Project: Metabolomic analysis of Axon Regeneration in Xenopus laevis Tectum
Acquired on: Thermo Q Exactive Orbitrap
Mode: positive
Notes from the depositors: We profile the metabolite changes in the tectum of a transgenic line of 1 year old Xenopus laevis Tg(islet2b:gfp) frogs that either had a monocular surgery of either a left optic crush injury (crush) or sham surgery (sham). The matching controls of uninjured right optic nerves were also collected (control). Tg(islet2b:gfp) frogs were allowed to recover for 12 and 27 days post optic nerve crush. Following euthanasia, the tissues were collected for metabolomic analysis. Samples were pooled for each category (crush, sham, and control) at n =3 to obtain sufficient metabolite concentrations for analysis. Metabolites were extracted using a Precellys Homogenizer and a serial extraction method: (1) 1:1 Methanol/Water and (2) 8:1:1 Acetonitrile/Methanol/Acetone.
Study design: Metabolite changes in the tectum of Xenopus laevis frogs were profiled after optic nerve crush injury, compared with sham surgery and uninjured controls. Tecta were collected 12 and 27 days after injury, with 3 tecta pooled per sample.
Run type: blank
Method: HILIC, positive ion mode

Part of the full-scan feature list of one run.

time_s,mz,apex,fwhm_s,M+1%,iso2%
603,241.0487,5.0e4,3,-,-
603,111.0917,4.6e4,3,-,-
607,113.1073,2.2e5,3,9,-
607,255.1557,6.3e4,4,-,-
609,284.3300,2.5e5,4,19,-
609,83.0607,1.8e5,4,-,-
609,79.9901,1.0e5,3,-,-
609,208.0386,8.6e4,3,-,-
609,111.0916,7.1e4,4,-,-
609,273.1661,7.1e4,4,-,-
609,227.0330,5.9e4,4,-,-
609,313.1972,5.7e4,5,-,-
609,106.0457,5.0e4,3,-,-
617,113.1073,7.5e4,3,-,-
618,105.0424,2.7e5,2,9,-
618,74.0969,1.5e5,3,9,-
618,104.1071,7.8e4,3,-,-
620,284.3301,1.3e5,5,19,1
620,273.1662,9.3e4,5,12,-
620,255.1557,6.0e4,3,9,-
620,79.9901,5.7e4,3,-,-
620,208.0387,4.8e4,4,-,-
624,284.3300,3.1e5,3,20,2
624,273.1661,1.8e5,3,14,-
624,313.1973,1.4e5,3,16,-
624,255.1556,1.4e5,3,13,-
624,208.0386,1.2e5,3,7,-
624,144.9817,7.9e4,3,-,-
624,105.0424,7.1e4,6,-,-
624,227.0331,6.8e4,3,-,-
624,167.0122,6.7e4,3,-,-
624,217.1039,6.5e4,3,7,-
624,111.0917,5.4e4,3,7,-
626,144.9817,6.1e4,2,5,43
627,104.1071,1.4e5,2,6,-
627,102.0915,6.0e4,2,-,-
627,208.0386,4.9e4,3,-,-
627,255.1557,4.8e4,2,14,-
631,144.9817,5.0e4,5,-,-
632,102.0915,1.6e5,3,5,-
632,284.3301,1.1e5,4,22,-
632,83.0608,1.0e5,3,-,-
632,79.9901,7.4e4,3,-,-
632,273.1662,6.2e4,4,14,-
632,111.0917,5.5e4,3,6,-
632,208.0387,4.9e4,3,9,-
632,255.1557,4.7e4,3,14,-
638,144.9817,4.6e4,3,-,-
639,83.0607,1.3e5,3,-,-
639,284.3301,1.3e5,2,20,-
639,208.0386,8.3e4,2,-,-
639,273.1662,7.5e4,3,14,-
639,111.0917,6.4e4,3,-,-
639,255.1557,5.8e4,2,-,-
639,227.0331,5.7e4,2,-,-
639,313.1973,5.4e4,3,17,-
639,86.0967,4.7e4,4,-,-
640,144.9817,4.6e4,4,-,-
645,83.0607,2.2e5,3,-,-
645,79.9901,1.1e5,4,-,-
645,111.0916,1.0e5,3,-,-
645,106.0457,6.8e4,4,-,-
645,97.0762,6.2e4,3,-,-
645,86.0967,5.1e4,4,-,-
648,208.0386,1.5e5,6,-,-
648,255.1557,1.2e5,5,14,-
648,227.0331,7.4e4,6,-,-
648,215.1246,6.3e4,3,12,-
648,144.9817,4.8e4,6,-,-
649,102.0914,3.4e5,3,5,-
649,111.0917,1.1e5,5,-,-
649,97.0762,7.7e4,4,-,-
649,106.0457,7.3e4,4,-,-
649,167.0122,6.0e4,9,-,-
649,86.0967,5.6e4,4,-,-
649,222.0542,4.4e4,7,-,-
651,284.3301,3.6e5,6,20,-
651,273.1661,1.5e5,6,-,-
651,313.1973,1.1e5,6,18,-
651,217.1039,6.8e4,6,-,-
661,284.3299,2.7e5,3,19,-
661,83.0607,2.4e5,3,-,-
661,111.0916,1.5e5,3,-,-
661,79.9901,1.3e5,3,-,-
661,273.1661,1.1e5,3,12,-
661,97.0762,9.2e4,3,-,-
661,255.1556,8.5e4,3,-,-
661,313.1972,8.1e4,3,21,-
661,106.0457,7.9e4,5,-,-
661,86.0967,7.5e4,3,-,-
661,227.0330,7.0e4,3,-,-
661,105.1104,5.4e4,4,-,-
661,74.0717,5.3e4,5,-,-
661,167.0122,5.3e4,5,-,-
661,102.1278,4.9e4,5,-,-
661,217.1039,4.4e4,3,-,-
664,273.1661,1.4e5,9,-,-
664,144.9817,8.6e4,9,-,-
664,104.1070,6.2e4,3,-,-
666,113.1073,3.6e5,6,9,-
